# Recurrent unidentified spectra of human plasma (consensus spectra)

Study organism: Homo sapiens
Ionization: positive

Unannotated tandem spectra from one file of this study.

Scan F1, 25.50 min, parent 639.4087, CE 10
639.4080 <100.0> | 639.5010 <3.9> | 639.5705 <3.3>

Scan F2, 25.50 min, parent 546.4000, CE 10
184.0733 <6.4> | 403.2321 <5.4> | 529.3735 <31.6> | 546.4013 <100.0>

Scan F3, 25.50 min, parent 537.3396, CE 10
89.0593 <2.1> | 133.0854 <3.0> | 165.0903 <1.6> | 177.1116 <1.6> | 209.1171 <1.1> | 496.2339 <2.2> |
519.4049 <2.7> | 537.3406 <100.0>

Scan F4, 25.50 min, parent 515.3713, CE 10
403.2330 <1.0> | 499.3633 <4.2> | 515.3702 <100.0>

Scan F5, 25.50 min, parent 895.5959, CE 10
184.0718 <0.8> | 895.5957 <100.0>

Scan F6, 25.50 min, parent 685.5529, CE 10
684.4372 <2.6> | 685.4422 <2.8> | 685.4503 <3.0> | 685.5521 <100.0>

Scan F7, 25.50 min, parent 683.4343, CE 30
86.0966 <14.6> | 146.9818 <42.5> | 184.0734 <20.3> | 206.0554 <1.3> | 245.0187 <4.3> | 259.0342 <3.7> |
264.2686 <10.5> | 265.2723 <1.9> | 304.0920 <4.4> | 315.0969 <7.1> | 317.0394 <1.2> | 318.1073 <1.6> |
359.0281 <2.4> | 367.2842 <6.8> | 369.1439 <3.5> | 374.1702 <2.2> | 376.1136 <1.2> | 423.3470 <0.9> |
441.2378 <2.9> | 445.3291 <1.8> | 513.2588 <3.5> | 683.4340 <100.0>

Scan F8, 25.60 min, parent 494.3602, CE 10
340.3572 <0.9> | 451.3181 <1.0> | 475.3781 <0.9> | 476.3491 <1.7> | 494.3601 <100.0>

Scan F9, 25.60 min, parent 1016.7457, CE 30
227.1997 <100.0> | 228.2030 <5.0>

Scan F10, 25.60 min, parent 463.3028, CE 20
171.1376 <1.4> | 463.3029 <100.0>

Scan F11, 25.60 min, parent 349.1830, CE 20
171.1195 <0.7> | 349.1831 <100.0>

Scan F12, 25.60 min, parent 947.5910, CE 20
59.0451 <0.9> | 89.0558 <0.7> | 117.0870 <0.9> | 133.0821 <0.9> | 184.0698 <5.2> | 947.5902 <100.0>

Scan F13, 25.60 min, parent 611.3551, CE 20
57.0695 <2.3> | 71.0851 <3.9> | 85.1008 <2.7> | 87.0435 <0.7> | 89.0595 <6.3> | 133.0857 <8.4> |
165.0906 <2.7> | 177.1116 <3.5> | 184.0732 <1.2> | 209.1167 <0.8> | 239.0948 <2.1> | 291.2314 <1.2> |
299.0613 <0.6> | 311.2940 <3.1> | 355.0696 <10.8> | 356.0704 <12.3> | 357.0680 <3.6> | 359.2062 <7.1> |
485.3469 <2.9> | 611.3557 <100.0>

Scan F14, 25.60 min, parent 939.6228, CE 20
86.0964 <3.2> | 87.0439 <4.8> | 89.0596 <3.3> | 104.1069 <7.1> | 133.0857 <3.9> | 184.0733 <36.0> |
185.0764 <2.3> | 227.2006 <60.9> | 255.2317 <18.9> | 283.2631 <58.3> | 284.2664 <3.3> | 285.2693 <1.4> |
307.2630 <1.9> | 939.6229 <100.0>

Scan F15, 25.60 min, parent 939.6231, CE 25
86.0962 <6.7> | 87.0438 <8.0> | 89.0594 <5.8> | 104.1067 <9.3> | 133.0857 <4.5> | 184.0732 <72.9> |
185.0769 <3.3> | 227.2004 <100.0> | 255.2317 <29.2> | 283.2629 <90.3> | 307.2634 <3.5> | 939.6224 <83.9>

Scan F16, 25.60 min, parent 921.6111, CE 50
57.0654 <11.1> | 67.0497 <12.0> | 69.0654 <8.0> | 71.0684 <8.6> | 71.0811 <10.3> | 73.0238 <11.5> |
81.0656 <14.0> | 83.0810 <7.7> | 86.0922 <48.1> | 89.0553 <8.0> | 91.0497 <9.3> | 93.0654 <10.5> |
95.0812 <12.2> | 98.9796 <7.0> | 104.1025 <9.4> | 124.9957 <23.0> | 184.0695 <44.3> | 311.2913 <11.3> |
639.3542 <62.3> | 711.3766 <9.5> | 725.3883 <7.0> | 921.6112 <100.0>

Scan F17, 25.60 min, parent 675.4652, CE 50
57.0695 <17.3> | 59.0486 <10.6> | 69.0694 <6.3> | 71.0851 <17.0> | 81.0693 <1.5> | 85.1007 <8.2> |
86.0959 <13.0> | 87.0438 <39.4> | 89.0594 <28.9> | 91.0538 <7.5> | 93.0693 <5.5> | 117.0692 <1.6> |
121.0643 <15.7> | 133.0857 <3.7> | 143.1693 <1.6> | 147.0800 <5.8> | 184.0728 <12.2> | 419.2247 <72.2> |
534.2658 <1.5> | 675.4652 <100.0>

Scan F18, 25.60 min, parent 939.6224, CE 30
86.0964 <10.1> | 87.0439 <7.6> | 89.0597 <6.2> | 104.1069 <6.5> | 146.9815 <5.3> | 184.0733 <83.2> |
185.0767 <4.5> | 227.2005 <100.0> | 255.2317 <28.7> | 283.2631 <94.8> | 939.6232 <57.5>

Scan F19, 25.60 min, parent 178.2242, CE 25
55.9352 <20.6> | 81.0713 <16.9> | 95.0874 <23.0> | 96.8982 <16.5> | 96.9395 <16.8> | 96.9628 <30.1> |
109.9715 <100.0> | 112.9692 <29.6> | 114.9506 <45.8> | 114.9739 <57.1> | 119.0881 <36.7> | 121.1038 <19.8> |
127.9765 <27.7> | 127.9827 <34.0> | 132.9618 <27.8> | 137.9261 <55.8> | 137.9674 <57.5> | 150.9995 <17.4> |
155.0040 <24.2> | 155.9374 <51.8> | 155.9787 <50.8> | 161.1366 <16.4>

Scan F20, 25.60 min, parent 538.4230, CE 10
104.1069 <7.9> | 538.4231 <100.0>

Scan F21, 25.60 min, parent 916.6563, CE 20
87.0400 <2.8> | 89.0556 <18.7> | 133.0820 <23.1> | 177.1085 <11.5> | 184.0697 <7.7> | 221.1352 <2.4> |
283.2599 <2.1> | 309.2756 <100.0> | 310.2792 <6.3> | 335.2914 <2.5> | 353.3020 <5.7> | 441.3553 <2.7> |
916.6574 <3.0>

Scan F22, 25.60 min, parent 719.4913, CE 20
71.0838 <0.8> | 85.0995 <0.8> | 87.0424 <4.8> | 89.0581 <3.9> | 131.0687 <1.0> | 133.0843 <5.1> |
165.0894 <0.6> | 175.0951 <0.6> | 177.1106 <2.2> | 184.0719 <28.4> | 185.0755 <1.5> | 219.1216 <0.6> |
305.2463 <0.8> | 575.4051 <0.6> | 719.4913 <100.0>

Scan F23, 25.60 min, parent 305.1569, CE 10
283.0303 <0.5> | 305.1569 <100.0>

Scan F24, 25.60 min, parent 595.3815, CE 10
595.3814 <100.0>

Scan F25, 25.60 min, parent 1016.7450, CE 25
227.1995 <100.0> | 228.2027 <6.1>

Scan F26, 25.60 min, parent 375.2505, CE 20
335.1677 <1.3> | 375.2505 <100.0>

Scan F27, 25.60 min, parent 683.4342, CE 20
86.0966 <4.4> | 146.9818 <6.6> | 184.0734 <12.9> | 206.0553 <1.4> | 264.2685 <4.3> | 304.0919 <3.6> |
315.0968 <0.9> | 318.1075 <2.4> | 332.1233 <1.0> | 355.0695 <1.3> | 363.1050 <0.9> | 369.1433 <2.2> |
374.1703 <4.1> | 376.1129 <1.3> | 428.2170 <3.3> | 429.0881 <2.5> | 441.2378 <1.1> | 500.3115 <2.7> |
500.3814 <1.1> | 572.3325 <1.3> | 624.3751 <1.9> | 683.4342 <100.0>

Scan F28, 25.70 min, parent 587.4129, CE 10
586.5296 <1.3> | 586.5918 <2.0> | 587.4129 <100.0>

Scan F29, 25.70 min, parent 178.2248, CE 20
81.0696 <8.5> | 89.0594 <7.2> | 95.0602 <13.1> | 95.0853 <10.4> | 109.9691 <15.6> | 111.9682 <15.0> |
112.9666 <10.3> | 114.9714 <68.8> | 119.0854 <22.4> | 121.1010 <8.5> | 127.9797 <45.7> | 129.9787 <9.7> |
132.9586 <12.8> | 137.0821 <100.0> | 137.9640 <10.0> | 137.9875 <23.5> | 145.9903 <36.6> | 150.9957 <11.7> |
155.0000 <7.8> | 155.9746 <96.4> | 161.1324 <10.3> | 169.0063 <5.7>

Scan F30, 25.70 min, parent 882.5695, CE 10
58.0652 <2.4> | 59.0731 <3.7> | 133.0860 <2.2> | 177.1121 <1.5> | 184.0733 <70.0> | 185.0767 <1.5> |
222.0890 <3.4> | 341.1232 <2.1> | 565.3734 <6.8> | 649.4672 <5.0> | 678.4704 <6.7> | 694.4650 <4.0> |
766.4848 <2.2> | 882.5676 <100.0>
